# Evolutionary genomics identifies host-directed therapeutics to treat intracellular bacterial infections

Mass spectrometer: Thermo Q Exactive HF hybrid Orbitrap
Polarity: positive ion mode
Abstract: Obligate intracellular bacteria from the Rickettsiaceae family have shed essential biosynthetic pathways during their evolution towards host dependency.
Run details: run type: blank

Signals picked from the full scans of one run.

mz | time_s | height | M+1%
497.397 | 337 | 1.1e5 | -
757.387 | 337 | 8.5e4 | -
808.434 | 337 | 9.2e4 | 45
513.371 | 337 | 1.4e5 | -
772.363 | 337 | 9.1e4 | -
762.343 | 337 | 7.8e4 | -
492.441 | 337 | 1.3e5 | 38
790.559 | 338 | 2.4e5 | 49
867.544 | 338 | 3.0e5 | -
301.796 | 338 | 1.1e5 | -
925.502 | 338 | 7.4e4 | 61
840.526 | 338 | 1.2e5 | 60
850.555 | 339 | 1.5e5 | 55
784.575 | 339 | 1.4e5 | -
812.542 | 339 | 1.1e5 | -
952.522 | 339 | 8.1e4 | 42
868.548 | 339 | 1.8e5 | 27
811.433 | 340 | 7.4e4 | -
354.160 | 340 | 8.9e4 | -
590.515 | 341 | 1.1e5 | 45
744.331 | 342 | 2.4e5 | 38
810.599 | 342 | 1.5e5 | 40
618.546 | 342 | 8.5e4 | -
808.583 | 342 | 3.1e5 | -
632.562 | 342 | 2.2e5 | 40
825.485 | 342 | 7.2e4 | -
739.376 | 342 | 3.8e5 | 39
646.578 | 342 | 1.9e5 | 46
517.461 | 342 | 9.8e4 | 28
780.402 | 342 | 7.2e4 | -
813.450 | 343 | 1.0e5 | 51
224.176 | 343 | 3.4e5 | -
567.439 | 343 | 2.0e5 | -
603.509 | 343 | 1.5e5 | -
548.475 | 343 | 1.1e5 | -
769.422 | 343 | 1.0e5 | 40
634.576 | 343 | 1.1e5 | -
893.560 | 343 | 1.1e5 | 55
442.401 | 343 | 8.6e4 | -
564.498 | 344 | 1.6e5 | -
809.586 | 344 | 1.5e5 | -
352.246 | 344 | 9.8e4 | -
648.592 | 344 | 9.4e4 | -
692.522 | 344 | 9.1e4 | 43
459.354 | 344 | 3.8e5 | 27
999.289 | 344 | 2.4e5 | 70
569.454 | 344 | 2.3e5 | -
998.289 | 344 | 2.2e5 | -
423.283 | 344 | 1.9e5 | 21
473.265 | 344 | 1.7e5 | 28
808.434 | 344 | 1.7e5 | -
235.238 | 344 | 1.5e5 | -
770.606 | 344 | 1.3e5 | 48
334.199 | 344 | 1.3e5 | -
605.525 | 344 | 1.2e5 | 43
560.501 | 344 | 1.1e5 | -
1025.299 | 344 | 9.0e4 | 82
1039.315 | 344 | 8.6e4 | -
767.407 | 345 | 2.8e5 | 40
1040.316 | 345 | 1.1e5 | 76
406.329 | 345 | 7.5e4 | -
374.254 | 345 | 7.1e4 | -
674.289 | 345 | 4.1e5 | 25
547.472 | 345 | 2.2e5 | -
1325.591 | 345 | 1.8e5 | 71
772.363 | 345 | 1.6e5 | -
377.229 | 345 | 1.5e5 | -
822.450 | 345 | 1.2e5 | -
690.264 | 345 | 2.0e5 | 40
511.376 | 345 | 1.8e5 | 35
280.263 | 345 | 1.1e5 | -
799.397 | 345 | 9.7e4 | -
320.256 | 345 | 7.1e4 | -
418.280 | 346 | 2.9e5 | -
368.425 | 346 | 2.0e5 | -
601.422 | 346 | 1.2e5 | 54
529.387 | 346 | 9.1e4 | -
246.243 | 346 | 7.9e4 | -
607.505 | 346 | 1.1e5 | -
568.443 | 346 | 9.1e4 | -
356.327 | 346 | 8.4e4 | -
506.421 | 346 | 1.7e5 | 36
816.368 | 346 | 7.2e4 | -
610.184 | 347 | 2.5e5 | 58
865.517 | 347 | 4.0e5 | 49
797.454 | 347 | 3.4e5 | 40
608.526 | 347 | 3.3e5 | 47
1108.384 | 347 | 7.4e4 | -
812.616 | 347 | 1.5e5 | -
594.509 | 347 | 9.2e4 | -
879.533 | 348 | 3.3e5 | 40
802.410 | 348 | 2.2e5 | 44
584.561 | 348 | 1.8e5 | 40
809.454 | 348 | 8.8e4 | 67
823.471 | 349 | 2.9e5 | 47
719.542 | 349 | 1.5e5 | 32
740.520 | 349 | 1.2e5 | -
851.502 | 349 | 7.7e4 | -
813.620 | 349 | 1.0e5 | -
762.342 | 349 | 1.4e5 | 35
562.541 | 349 | 1.2e5 | 42
718.538 | 350 | 3.4e5 | -
638.608 | 350 | 9.5e4 | 48
538.519 | 350 | 2.1e5 | 39
636.556 | 351 | 2.4e5 | 47
566.478 | 351 | 1.3e5 | 39
680.619 | 351 | 9.9e4 | -
667.606 | 351 | 9.8e4 | -
668.619 | 351 | 3.3e5 | 46
769.557 | 351 | 3.2e5 | -
596.526 | 351 | 2.3e5 | 40
790.533 | 351 | 1.9e5 | 54
769.424 | 351 | 1.1e5 | -
744.332 | 351 | 1.1e5 | -
774.378 | 351 | 9.6e4 | -
601.477 | 352 | 8.2e4 | -
666.603 | 352 | 2.0e5 | -
718.575 | 352 | 9.7e4 | 53
572.436 | 352 | 7.1e4 | -
772.363 | 352 | 1.2e5 | -
812.516 | 352 | 1.1e5 | 48
808.434 | 352 | 9.8e4 | -
747.351 | 352 | 7.8e4 | -
767.407 | 353 | 2.0e5 | 47
770.561 | 353 | 8.4e4 | -
744.554 | 353 | 2.6e5 | 43
393.297 | 353 | 8.7e4 | -
746.347 | 354 | 2.4e5 | -
332.290 | 354 | 2.3e5 | -
339.289 | 354 | 1.1e5 | -
693.371 | 354 | 8.5e4 | -
413.266 | 354 | 2.4e5 | -
770.605 | 354 | 1.5e5 | 61
741.391 | 354 | 7.1e4 | -
271.145 | 355 | 1.3e5 | -
352.233 | 355 | 7.5e4 | -
225.209 | 355 | 1.8e5 | -
606.510 | 355 | 1.3e5 | -
620.583 | 355 | 1.1e5 | -
619.504 | 355 | 8.1e4 | -
369.428 | 355 | 8.0e4 | -
377.326 | 355 | 7.6e4 | -
443.334 | 355 | 7.3e4 | -
329.005 | 356 | 4.1e5 | -
648.556 | 356 | 3.7e5 | -
578.478 | 356 | 3.2e5 | -
533.456 | 356 | 3.0e5 | -
410.436 | 356 | 1.3e5 | -
739.376 | 356 | 8.3e4 | -
585.529 | 356 | 7.4e4 | -
485.468 | 356 | 2.1e5 | 35
492.405 | 356 | 2.0e5 | -
441.297 | 356 | 1.6e5 | -
634.540 | 356 | 1.2e5 | -
404.264 | 356 | 9.9e4 | -
414.268 | 356 | 9.8e4 | -
560.547 | 356 | 8.4e4 | -
583.434 | 356 | 2.9e5 | 54
382.316 | 356 | 1.6e5 | -
561.451 | 356 | 1.5e5 | -
612.604 | 356 | 1.4e5 | -
468.441 | 356 | 1.3e5 | -
228.069 | 356 | 1.2e5 | -
226.180 | 356 | 1.1e5 | -
605.515 | 356 | 1.1e5 | -
628.499 | 356 | 1.1e5 | -
325.201 | 356 | 9.9e4 | -
263.269 | 356 | 8.5e4 | -
378.300 | 356 | 8.4e4 | -
416.373 | 356 | 8.3e4 | -
435.395 | 356 | 7.8e4 | -
354.298 | 356 | 7.5e4 | -
491.426 | 356 | 7.1e4 | -
572.362 | 356 | 7.1e4 | -
575.490 | 357 | 3.4e5 | -
368.228 | 357 | 2.1e5 | -
329.247 | 357 | 2.0e5 | -
649.559 | 357 | 1.9e5 | -
249.254 | 357 | 1.8e5 | -
579.481 | 357 | 1.3e5 | -
299.305 | 357 | 1.3e5 | -
654.650 | 357 | 1.2e5 | 51
632.634 | 357 | 1.1e5 | -
552.572 | 357 | 9.4e4 | -
398.187 | 357 | 8.9e4 | -
508.457 | 357 | 8.8e4 | -
557.445 | 357 | 8.0e4 | -
327.201 | 357 | 7.7e4 | -
662.572 | 357 | 4.4e5 | 58
226.951 | 357 | 2.2e5 | -
744.589 | 357 | 2.2e5 | 65
597.615 | 357 | 2.1e5 | -
425.366 | 357 | 2.0e5 | -
534.459 | 357 | 1.7e5 | -
571.433 | 357 | 1.5e5 | -
301.147 | 357 | 8.7e4 | -
364.284 | 357 | 8.6e4 | -
603.535 | 357 | 8.4e4 | -
223.217 | 357 | 7.7e4 | -
221.117 | 357 | 7.5e4 | -
301.788 | 357 | 3.0e5 | -
388.254 | 357 | 2.8e5 | -
296.220 | 357 | 1.9e5 | -
469.393 | 357 | 1.6e5 | -
243.942 | 357 | 1.5e5 | -
481.284 | 357 | 1.2e5 | -
630.618 | 357 | 1.2e5 | -
658.609 | 357 | 1.0e5 | -
748.542 | 357 | 1.0e5 | -
232.092 | 358 | 2.5e5 | -
239.225 | 358 | 2.1e5 | -
585.448 | 358 | 1.8e5 | -
331.002 | 358 | 1.6e5 | -
702.538 | 358 | 1.2e5 | -
315.231 | 358 | 1.1e5 | -
298.274 | 358 | 8.2e4 | -
540.546 | 358 | 3.7e5 | -
512.416 | 358 | 3.1e5 | -
281.295 | 358 | 2.1e5 | -
576.496 | 358 | 1.6e5 | -
774.599 | 358 | 1.1e5 | -
721.591 | 359 | 4.3e5 | -
596.611 | 359 | 4.0e5 | -
230.175 | 359 | 3.1e5 | -
228.105 | 359 | 2.3e5 | -
482.457 | 366 | 2.9e5 | -
413.266 | 367 | 3.1e5 | -
583.576 | 367 | 1.8e5 | -
504.439 | 367 | 1.3e5 | -
472.435 | 367 | 9.2e4 | -
258.279 | 367 | 8.7e4 | -
540.511 | 368 | 9.1e4 | -
476.323 | 368 | 8.4e4 | -
652.671 | 368 | 1.0e5 | -
435.395 | 368 | 7.0e4 | -
702.541 | 368 | 1.9e5 | 46
576.556 | 368 | 1.5e5 | -
724.520 | 368 | 1.2e5 | -
327.201 | 368 | 9.1e4 | -
442.400 | 368 | 7.3e4 | -
598.576 | 369 | 1.0e5 | -
848.769 | 369 | 7.5e4 | -
596.590 | 369 | 2.4e5 | -
459.354 | 369 | 2.3e5 | 23
583.434 | 369 | 7.0e4 | -
377.230 | 369 | 1.6e5 | -
777.328 | 369 | 1.5e5 | -
812.615 | 370 | 8.4e4 | 75
356.327 | 370 | 7.2e4 | -
423.283 | 370 | 1.2e5 | -
836.465 | 370 | 1.2e5 | -
727.505 | 370 | 8.7e4 | -
648.557 | 370 | 9.0e4 | -
800.394 | 371 | 9.4e4 | -
563.551 | 371 | 9.3e4 | -
606.528 | 371 | 1.1e5 | -
663.521 | 371 | 7.8e4 | -
301.790 | 371 | 1.8e5 | -
647.554 | 371 | 9.9e4 | -
611.483 | 372 | 1.0e5 | -
251.000 | 372 | 8.0e4 | -
726.502 | 372 | 1.6e5 | -
414.268 | 372 | 9.3e4 | -
703.425 | 372 | 7.3e4 | -
782.565 | 372 | 3.5e5 | 48
698.471 | 372 | 1.0e5 | 64
681.449 | 372 | 8.6e4 | -
502.422 | 372 | 8.2e4 | -
768.549 | 373 | 3.2e5 | 58
241.222 | 373 | 7.6e4 | -
227.206 | 373 | 7.1e4 | -
583.576 | 374 | 1.5e5 | -
497.476 | 374 | 7.6e4 | -
239.225 | 374 | 2.2e5 | -
762.600 | 374 | 1.8e5 | 47
399.308 | 374 | 8.9e4 | -
646.577 | 374 | 7.0e4 | -
496.472 | 375 | 2.2e5 | -
597.593 | 375 | 1.6e5 | -
273.167 | 375 | 1.2e5 | -
774.378 | 375 | 1.1e5 | 59
441.210 | 375 | 7.7e4 | -
1113.333 | 375 | 1.4e5 | 102
398.187 | 375 | 1.1e5 | -
585.530 | 375 | 9.8e4 | 51
800.394 | 375 | 7.8e4 | -
369.351 | 376 | 1.7e5 | -
583.597 | 376 | 8.1e4 | -
606.509 | 376 | 3.0e5 | -
1072.307 | 376 | 2.0e5 | 82
790.373 | 376 | 9.5e4 | -
422.384 | 376 | 8.3e4 | -
895.574 | 376 | 8.2e4 | -
611.464 | 377 | 3.2e5 | 50
354.160 | 377 | 1.1e5 | -
1116.333 | 377 | 9.7e4 | 46
1100.321 | 377 | 7.0e4 | -
810.599 | 377 | 1.8e5 | 61
607.513 | 377 | 1.5e5 | -
226.180 | 377 | 8.0e4 | -
468.478 | 378 | 1.6e5 | 43
361.235 | 378 | 8.1e4 | -
301.789 | 378 | 1.6e5 | -
332.290 | 379 | 2.2e5 | -
551.551 | 379 | 1.8e5 | 38
285.131 | 379 | 1.8e5 | -
651.575 | 379 | 9.1e4 | -
684.203 | 380 | 2.9e5 | 65
814.632 | 380 | 1.7e5 | 75
652.672 | 380 | 1.1e5 | -
770.569 | 381 | 1.4e5 | 48
359.240 | 381 | 8.3e4 | -
546.488 | 381 | 7.7e4 | -
767.407 | 381 | 2.9e5 | -
808.434 | 382 | 7.5e4 | -
443.334 | 382 | 9.2e4 | -
378.300 | 382 | 9.0e4 | -
852.504 | 382 | 7.2e4 | 72
768.549 | 382 | 2.4e5 | 50
335.125 | 382 | 9.7e4 | -
772.363 | 383 | 2.6e5 | 35
750.660 | 383 | 1.1e5 | 54
907.564 | 383 | 1.7e5 | 53
851.502 | 383 | 1.7e5 | -
768.411 | 383 | 1.1e5 | -
879.533 | 383 | 7.9e4 | -
634.540 | 383 | 1.5e5 | 48
837.484 | 383 | 7.5e4 | -
681.449 | 383 | 7.3e4 | -
782.565 | 384 | 2.6e5 | 52
795.438 | 384 | 1.7e5 | 45
698.471 | 384 | 1.1e5 | 44
836.465 | 384 | 1.1e5 | -
864.496 | 384 | 3.9e5 | 51
442.401 | 384 | 7.9e4 | -
827.430 | 384 | 7.4e4 | -
318.300 | 385 | 7.1e4 | -
893.548 | 385 | 2.3e5 | 50
800.395 | 385 | 1.5e5 | 41
362.194 | 385 | 7.4e4 | -
718.295 | 386 | 4.4e5 | 47
352.246 | 386 | 1.4e5 | -
290.269 | 386 | 9.7e4 | -
308.861 | 386 | 8.1e4 | -
250.903 | 386 | 7.7e4 | -
549.487 | 386 | 7.4e4 | -
844.400 | 386 | 7.3e4 | -
792.606 | 386 | 7.3e4 | -
442.353 | 386 | 7.3e4 | -
423.283 | 386 | 2.4e5 | 24
460.358 | 386 | 1.1e5 | -
383.331 | 386 | 9.6e4 | -
385.379 | 386 | 8.9e4 | -
591.404 | 386 | 7.5e4 | -
307.175 | 386 | 7.0e4 | -
334.199 | 387 | 1.7e5 | -
585.449 | 387 | 1.3e5 | 56
589.480 | 387 | 9.0e4 | -
670.562 | 387 | 8.8e4 | -
540.536 | 387 | 8.7e4 | -
458.370 | 387 | 7.0e4 | -
825.485 | 387 | 3.2e5 | 50
615.490 | 387 | 1.1e5 | -
406.329 | 387 | 1.0e5 | -
738.393 | 387 | 8.0e4 | -
459.354 | 387 | 3.6e5 | -
473.265 | 387 | 1.8e5 | -
532.530 | 387 | 1.3e5 | -
335.880 | 387 | 8.7e4 | -
394.233 | 387 | 7.9e4 | -
258.116 | 387 | 7.7e4 | -
279.279 | 387 | 7.7e4 | -
666.640 | 388 | 9.2e4 | -
642.408 | 388 | 7.3e4 | -
746.569 | 388 | 3.5e5 | -
841.481 | 388 | 9.5e4 | 52
472.411 | 388 | 7.9e4 | -
512.532 | 388 | 1.9e5 | -
377.229 | 388 | 1.6e5 | -
785.418 | 388 | 8.6e4 | -
301.794 | 389 | 1.7e5 | -
790.374 | 389 | 1.7e5 | 40
492.478 | 389 | 8.1e4 | -
605.551 | 389 | 7.0e4 | -
747.573 | 389 | 1.6e5 | 25
696.651 | 390 | 1.8e5 | -
701.410 | 390 | 8.8e4 | -
590.572 | 390 | 8.8e4 | -
790.532 | 390 | 8.4e4 | -
612.592 | 390 | 1.3e5 | 42
797.454 | 391 | 1.1e5 | 45
697.653 | 391 | 1.0e5 | -
802.409 | 391 | 8.9e4 | -
436.342 | 391 | 7.9e4 | -
413.324 | 392 | 8.5e4 | -
582.594 | 392 | 1.9e5 | -
497.512 | 393 | 1.6e5 | -
354.160 | 393 | 1.3e5 | -
800.394 | 393 | 1.0e5 | -
795.439 | 394 | 1.7e5 | 40
